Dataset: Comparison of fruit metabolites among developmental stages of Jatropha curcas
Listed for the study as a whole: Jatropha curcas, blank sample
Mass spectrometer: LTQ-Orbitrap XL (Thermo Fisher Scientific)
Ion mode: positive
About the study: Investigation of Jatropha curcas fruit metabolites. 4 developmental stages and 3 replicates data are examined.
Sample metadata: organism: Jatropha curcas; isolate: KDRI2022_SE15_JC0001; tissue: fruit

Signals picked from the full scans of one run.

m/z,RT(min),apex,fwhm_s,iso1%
152.033,4.95,4.5e5,7,-
496.909,4.95,3.6e5,24,-
244.021,4.95,3.6e5,24,-
546.917,4.95,2.2e5,21,-
532.419,4.95,2.0e5,21,-
545.917,4.95,1.7e5,15,-
533.918,4.95,1.6e5,16,46
499.907,4.95,1.5e5,22,-
491.610,4.95,1.4e5,15,-
400.939,4.95,1.4e5,24,-
223.995,4.95,1.4e5,21,-
545.418,4.95,1.3e5,16,-
165.051,4.95,1.2e5,24,-
451.950,4.95,1.1e5,24,-
271.947,4.95,1.0e5,24,-
476.928,4.95,1.0e5,15,82
382.462,4.95,1.0e5,18,-
585.893,4.95,9.7e4,19,-
554.899,4.95,9.6e4,18,-
537.936,4.95,9.3e4,21,-
581.917,4.95,9.2e4,18,109
102.055,4.95,8.5e4,25,-
489.926,4.95,8.4e4,19,-
337.970,4.98,6.9e5,25,-
269.949,4.98,3.1e5,27,-
497.910,4.98,2.7e5,24,-
223.984,4.98,2.6e5,16,-
498.906,4.98,2.3e5,24,-
286.959,4.98,2.0e5,25,-
286.051,4.98,1.9e5,25,-
265.010,4.98,1.6e5,16,-
367.465,4.98,1.5e5,21,-
265.022,4.98,1.4e5,12,-
533.419,4.98,1.4e5,19,53
331.003,4.98,1.3e5,22,-
253.485,4.98,1.3e5,18,-
189.079,4.98,1.3e5,30,-
432.436,4.98,1.2e5,22,-
269.995,4.98,1.2e5,27,-
330.006,4.98,1.1e5,22,-
433.435,4.98,1.1e5,21,-
447.934,4.98,1.1e5,18,-
265.023,4.98,1.0e5,12,-
151.046,4.98,1.0e5,18,-
151.049,4.98,9.0e4,21,-
198.042,4.98,8.8e4,16,-
151.021,4.98,8.4e4,25,-
626.886,4.98,8.1e4,13,-
225.982,4.98,8.1e4,13,-
413.922,4.98,8.1e4,21,-
517.423,4.98,7.9e4,13,83
384.926,5.00,4.0e5,24,-
339.967,5.00,2.9e5,25,-
167.067,5.00,1.5e5,22,-
548.416,5.00,9.8e4,18,-
189.097,5.02,5.8e5,24,11
245.018,5.02,3.3e5,25,-
426.953,5.02,3.0e5,24,-
269.011,5.02,2.5e5,25,-
216.072,5.02,2.2e5,24,-
395.960,5.02,2.2e5,24,-
192.062,5.02,2.1e5,21,-
183.963,5.02,2.1e5,25,-
443.987,5.02,1.4e5,24,-
640.883,5.02,1.4e5,16,-
397.958,5.02,1.3e5,22,-
620.910,5.02,1.2e5,12,-
461.431,5.02,1.2e5,18,-
518.422,5.02,1.0e5,18,-
519.421,5.02,9.4e4,16,-
629.575,5.02,9.2e4,19,-
124.025,5.02,8.5e4,27,-
447.434,5.02,7.9e4,19,-
224.985,5.02,7.9e4,24,-
446.935,5.02,7.9e4,12,-
161.030,5.02,7.9e4,33,-
147.050,5.05,6.8e5,24,-
105.003,5.05,4.5e5,25,-
303.078,5.05,4.2e5,25,24
114.988,5.05,3.8e5,24,-
383.929,5.05,3.5e5,24,-
270.946,5.05,3.5e5,25,-
227.984,5.05,3.1e5,24,-
119.014,5.05,3.0e5,16,-
442.986,5.05,2.5e5,24,-
412.921,5.05,1.9e5,24,-
532.920,5.05,1.9e5,16,-
582.894,5.05,1.8e5,21,-
468.914,5.05,1.7e5,24,-
338.470,5.05,1.6e5,25,-
252.985,5.05,1.5e5,22,-
102.034,5.05,1.4e5,19,-
110.509,5.05,1.3e5,22,-
103.050,5.05,1.2e5,21,-
470.911,5.05,1.2e5,21,-
582.583,5.05,1.1e5,18,-
296.943,5.05,1.1e5,24,-
288.042,5.05,1.1e5,24,-
460.933,5.05,1.0e5,18,-
253.983,5.05,9.8e4,25,-
199.229,5.05,9.7e4,13,-
287.960,5.05,9.6e4,19,-
180.131,5.05,9.2e4,33,-
577.627,5.05,8.8e4,18,-
419.437,5.05,8.8e4,21,-
149.048,5.05,8.6e4,22,-
245.995,5.05,8.3e4,16,-
197.041,5.07,8.1e5,24,-
132.998,5.07,4.7e5,21,-
157.015,5.07,4.7e5,25,-
218.984,5.07,4.6e5,24,-
261.031,5.07,4.5e5,24,26
239.967,5.07,3.3e5,9,-
167.013,5.07,2.7e5,19,-
175.045,5.07,2.4e5,25,-
184.960,5.07,2.4e5,24,-
131.521,5.07,2.3e5,6,-
211.093,5.07,2.2e5,25,-
131.023,5.07,1.9e5,24,-
385.927,5.07,1.7e5,24,-
220.981,5.07,1.3e5,21,-
219.985,5.07,1.3e5,18,-
199.039,5.07,1.2e5,21,-
140.028,5.07,1.1e5,27,-
368.464,5.07,1.0e5,22,-
419.938,5.07,9.4e4,21,-
107.001,5.07,8.1e4,22,-
125.986,5.10,3.9e5,19,-
140.962,5.10,3.9e5,10,-
263.933,5.10,3.1e5,9,-
254.942,5.10,2.9e5,13,-
149.953,5.10,2.5e5,8,-
265.930,5.10,2.5e5,8,-
181.989,5.10,2.1e5,13,-
295.969,5.10,1.8e5,9,-
304.960,5.10,1.7e5,9,-
267.929,5.10,1.5e5,7,-
194.975,5.10,1.0e5,6,-
153.949,5.10,9.0e4,8,-
190.980,5.12,2.5e5,9,-
151.950,5.12,1.6e5,8,-
195.621,5.12,1.6e5,11,-
192.977,5.12,1.4e5,8,-
306.957,5.12,1.4e5,9,-
134.000,5.12,1.1e5,14,-
215.994,5.12,8.4e4,8,-
199.496,5.15,5.4e5,6,42
191.489,5.15,4.2e5,8,-
169.977,5.15,3.2e5,6,29
200.495,5.15,2.8e5,6,-
256.486,5.15,2.6e5,6,-
178.983,5.15,1.6e5,6,-
336.009,5.15,8.7e4,7,-
163.019,5.17,8.1e5,7,29
163.529,5.17,6.5e5,7,22
270.972,5.17,4.0e5,7,-
134.499,5.17,3.6e5,7,-
134.001,5.17,3.3e5,5,-
225.477,5.17,2.8e5,5,-
316.978,5.17,2.5e5,7,-
143.006,5.17,2.2e5,8,-
143.504,5.17,2.2e5,8,-
164.018,5.17,2.0e5,5,-
172.534,5.17,1.7e5,7,-
151.511,5.17,1.6e5,7,-
164.528,5.17,1.6e5,7,-
156.503,5.17,1.5e5,5,-
275.951,5.17,1.4e5,7,-
121.992,5.17,1.2e5,5,-
165.508,5.17,8.0e4,7,-
340.946,5.17,7.9e4,10,-
322.934,5.20,2.3e5,7,-
368.939,5.20,1.4e5,7,-
540.613,5.20,1.1e5,16,-
207.976,5.20,9.0e4,9,-
222.028,5.23,7.9e5,11,9
133.097,5.23,7.2e5,9,8
179.981,5.23,6.1e5,9,-
161.971,5.23,4.6e5,7,-
130.086,5.23,3.9e5,11,-
420.901,5.23,3.8e5,7,-
148.116,5.23,3.1e5,11,-
221.008,5.23,2.0e5,9,-
236.165,5.23,2.0e5,16,15
494.869,5.23,1.6e5,6,-
156.965,5.23,1.5e5,9,-
195.088,5.23,1.4e5,15,-
422.899,5.23,1.1e5,7,-
182.484,5.23,1.1e5,7,-
116.071,5.23,1.0e5,9,-
181.979,5.23,8.4e4,7,-
115.087,5.23,8.0e4,9,-
276.965,5.26,6.6e5,9,-
283.263,5.26,5.0e5,11,18
171.149,5.26,4.3e5,11,9
391.284,5.26,4.0e5,9,23
203.998,5.26,3.8e5,9,-
462.984,5.26,3.3e5,8,-
255.232,5.26,3.2e5,13,14
150.058,5.26,2.1e5,8,-
